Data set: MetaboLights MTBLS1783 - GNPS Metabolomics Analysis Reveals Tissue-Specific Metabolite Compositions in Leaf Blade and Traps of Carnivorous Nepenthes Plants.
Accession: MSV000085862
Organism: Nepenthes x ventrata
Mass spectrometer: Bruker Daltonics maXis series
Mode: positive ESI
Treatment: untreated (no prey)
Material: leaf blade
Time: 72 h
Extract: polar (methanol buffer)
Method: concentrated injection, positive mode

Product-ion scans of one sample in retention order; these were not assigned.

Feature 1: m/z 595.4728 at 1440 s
595.477		100
224.957		17
201.162		18
173.131		23
171.116		25
147.116		19
135.117		20
123.082		17
121.099		23
107.086		35

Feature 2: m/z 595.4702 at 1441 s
595.476		100
469.371		17
201.163		18
173.132		34
143.085		20
123.116		16
109.100		30
93.069		21
91.054		18
71.086		22

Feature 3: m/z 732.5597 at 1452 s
732.550		21
730.539		6
580.442		5
338.178		9
235.204		6
233.046		5
184.074		100
127.007		7
98.984		6
86.094		6

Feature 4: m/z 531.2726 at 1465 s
531.274		7
273.164		3
135.081		7
133.100		3
133.065		14
120.088		17
119.085		100
117.071		3
104.061		4
103.054		3

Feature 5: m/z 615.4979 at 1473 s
615.504		100
613.477		25
336.125		23
241.190		18
149.132		36
147.115		20
117.070		22
109.103		26
91.054		18
83.087		16

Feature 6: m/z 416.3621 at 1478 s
416.365		14
191.110		6
177.090		5
152.079		6
151.075		100
107.084		8
85.104		7
83.087		7
71.087		12
54.926		5

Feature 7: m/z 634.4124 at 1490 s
634.409		32
618.424		10
617.405		16
616.399		32
517.225		8
337.121		12
336.160		12
336.121		100
280.106		10
153.119		8

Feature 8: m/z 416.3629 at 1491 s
416.364		16
191.106		5
177.091		5
152.080		11
151.075		100
150.067		9
149.023		5
123.080		13
95.084		5
71.084		5

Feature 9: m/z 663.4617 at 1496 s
607.383		13
552.327		14
497.270		12
496.269		15
495.264		100
477.372		12
439.203		68
383.140		18
133.101		12
57.071		13

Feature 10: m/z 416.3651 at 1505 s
416.366		16
177.089		10
152.080		10
151.075		100
150.835		6
150.069		4
149.023		5
107.049		4
95.084		4
71.084		7

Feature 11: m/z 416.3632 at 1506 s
416.367		14
192.109		6
191.106		11
152.077		8
151.076		100
149.025		5
135.080		5
131.083		5
123.080		9
81.070		8

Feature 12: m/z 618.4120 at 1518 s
618.414		21
593.271		37
561.250		100
533.253		44
501.221		13
475.219		18
474.202		17
446.213		14
341.302		22
336.124		23

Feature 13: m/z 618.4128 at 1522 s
593.276		28
561.249		100
533.254		55
501.224		9
487.212		7
475.212		21
474.206		15
473.197		7
447.219		16
446.212		9

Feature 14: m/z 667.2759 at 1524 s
667.279		100
635.242		17
608.261		15
607.253		27
580.265		27
579.257		25
565.241		14
522.273		18
494.224		24
493.222		46

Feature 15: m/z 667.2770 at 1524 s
667.276		100
607.256		19
581.275		46
580.270		51
579.267		26
575.229		17
566.252		20
565.242		32
551.262		18
493.217		25

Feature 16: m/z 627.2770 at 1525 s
627.280		100
586.267		15
585.272		50
583.298		15
498.243		14
497.256		26
481.214		24
466.240		20
439.207		17
97.112		15

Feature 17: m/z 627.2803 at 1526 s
627.286		100
625.278		21
586.280		19
585.276		42
543.279		21
541.278		19
526.250		23
525.249		29
497.255		34
497.217		28

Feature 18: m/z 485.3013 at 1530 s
485.305		100
359.137		15
358.142		22
310.103		17
279.086		17
203.016		25
145.051		16
131.876		18
91.040		16
81.029		15

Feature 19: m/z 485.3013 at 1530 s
485.305		100
358.147		14
324.103		10
310.087		12
304.085		11
278.084		10
203.007		14
198.989		14
158.945		11
145.049		12

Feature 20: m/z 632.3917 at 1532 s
632.395		65
617.408		10
616.402		14
337.128		31
336.121		100
308.126		9
201.074		13
200.088		11
200.069		29
137.060		8

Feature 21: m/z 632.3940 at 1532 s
632.396		33
616.398		10
339.122		5
337.126		21
336.122		100
303.253		4
200.070		19
137.059		12
135.081		4
45.033		4

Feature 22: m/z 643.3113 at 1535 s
643.313		100
600.318		22
599.330		71
584.300		19
569.261		19
568.297		15
567.304		58
541.285		18
511.272		20
466.238		16

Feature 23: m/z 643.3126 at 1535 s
643.312		83
600.332		47
599.327		100
584.299		29
569.273		29
568.303		31
567.296		82
511.272		49
495.276		26
494.264		26

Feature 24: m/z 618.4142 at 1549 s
618.415		20
593.275		9
561.248		100
533.254		20
501.229		6
487.211		5
475.214		18
474.204		15
336.123		22
95.084		6

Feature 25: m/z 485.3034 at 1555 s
485.303		100
415.395		12
359.654		12
327.164		11
204.010		11
172.973		12
165.997		11
85.098		11
79.055		13
55.017		13

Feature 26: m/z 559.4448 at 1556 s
195.066		3
177.056		14
145.030		7
114.130		3
114.110		15
113.107		100

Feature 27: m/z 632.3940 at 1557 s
632.393		59
337.127		23
336.123		100
318.115		10
278.213		6
201.075		10
200.069		18
199.095		6
93.067		7
71.084		6

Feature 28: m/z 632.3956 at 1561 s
632.393		48
338.132		7
337.128		23
336.124		100
308.130		5
200.071		16
188.073		5
176.071		6
137.060		5
88.107		5

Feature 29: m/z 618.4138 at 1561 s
618.416		89
601.408		7
561.251		16
533.258		8
337.124		11
336.122		100
335.109		7
334.111		11
318.110		8
177.054		7

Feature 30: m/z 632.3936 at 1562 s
632.398		35
405.430		3
337.126		20
336.122		100
319.117		3
318.109		3
292.132		3
200.069		22
150.024		2
137.058		3

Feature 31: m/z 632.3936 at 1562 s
632.396		41
338.129		3
337.127		18
336.123		100
319.121		6
318.108		3
235.012		3
201.071		6
200.070		21
137.059		7

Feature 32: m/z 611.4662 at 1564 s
611.469		100
519.433		17
333.241		18
281.049		18
241.093		20
161.133		21
147.066		22
123.117		18
107.085		20
91.057		23

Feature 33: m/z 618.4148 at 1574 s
618.416		87
616.398		8
600.409		7
561.253		10
337.126		23
336.122		100
318.112		8
200.071		20
178.061		11
177.054		26

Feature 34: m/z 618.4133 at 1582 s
618.414		100
601.404		4
600.403		8
337.124		15
336.122		99
319.116		4
308.128		5
200.073		8
188.069		5
107.084		4

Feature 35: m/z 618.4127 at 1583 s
618.417		100
616.504		8
601.409		5
600.408		3
337.126		13
336.123		92
318.113		6
261.224		3
200.067		8
177.056		5

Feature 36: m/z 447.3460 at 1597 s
447.350		100
181.048		53
167.070		83
153.054		34
151.074		33
139.075		25
139.038		78
137.058		33
69.070		43
57.069		24

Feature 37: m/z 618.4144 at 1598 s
618.416		82
616.502		14
600.406		5
337.126		22
336.123		100
318.114		6
200.071		11
177.056		25
145.027		7
95.085		7

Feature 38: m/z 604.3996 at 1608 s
604.401		100
587.403		9
586.383		5
439.194		5
324.121		5
323.112		15
322.106		79
304.096		6
200.071		9
188.073		7

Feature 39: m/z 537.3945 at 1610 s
537.395		100
503.106		11
415.034		14
299.064		17
282.280		21
282.052		17
281.048		46
265.017		14
221.084		14
147.066		11

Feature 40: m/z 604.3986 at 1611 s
604.398		81
587.379		8
586.384		12
547.280		5
323.111		21
322.107		100
310.102		5
266.074		5
200.069		10
81.071		4

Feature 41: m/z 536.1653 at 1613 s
504.112		23
503.111		23
415.033		17
299.063		47
283.046		21
281.051		100
167.054		28
149.045		29
147.065		62
73.047		39

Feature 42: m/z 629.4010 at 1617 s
629.402		100
558.259		12
354.728		12
341.024		15
281.052		13
225.047		15
223.063		19
190.901		10
149.047		11
111.042		11

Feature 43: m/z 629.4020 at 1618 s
629.404		100
373.106		9
371.106		23
334.107		15
300.061		8
281.045		14
267.004		19
225.040		10
93.072		8
73.045		19

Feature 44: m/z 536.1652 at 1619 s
520.131		13
503.108		36
415.038		16
326.967		14
299.061		40
282.052		19
281.052		100
149.045		42
147.065		48
73.047		35

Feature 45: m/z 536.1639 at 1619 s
519.136		29
503.107		37
344.976		24
299.062		51
282.053		40
281.051		100
207.032		30
149.046		77
147.065		89
73.047		40

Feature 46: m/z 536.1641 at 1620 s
504.107		43
503.108		37
415.037		28
326.966		24
299.061		80
282.052		30
281.051		100
149.045		58
147.065		67
73.048		44

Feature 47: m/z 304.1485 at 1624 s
274.137		9
244.127		33
238.123		9
237.119		100
208.101		9
207.095		7
201.091		13
200.082		22
194.081		8
193.077		8

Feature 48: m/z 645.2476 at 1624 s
645.250		100
336.131		9
313.126		8
245.231		12
237.055		10
227.125		10
166.084		13
124.040		12
123.079		9
114.136		8

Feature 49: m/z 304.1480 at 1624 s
274.140		7
258.124		10
249.126		7
244.129		21
238.124		9
237.119		100
208.097		7
201.089		9
200.084		14
193.075		11

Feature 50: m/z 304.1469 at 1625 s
274.138		9
258.126		10
244.127		33
237.119		100
230.131		7
208.099		8
201.089		7
200.083		10
194.082		6
193.076		8

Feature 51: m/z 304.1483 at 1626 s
274.136		11
258.126		9
244.128		37
238.123		7
237.120		100
230.130		6
201.091		8
200.083		7
193.075		7
186.070		6
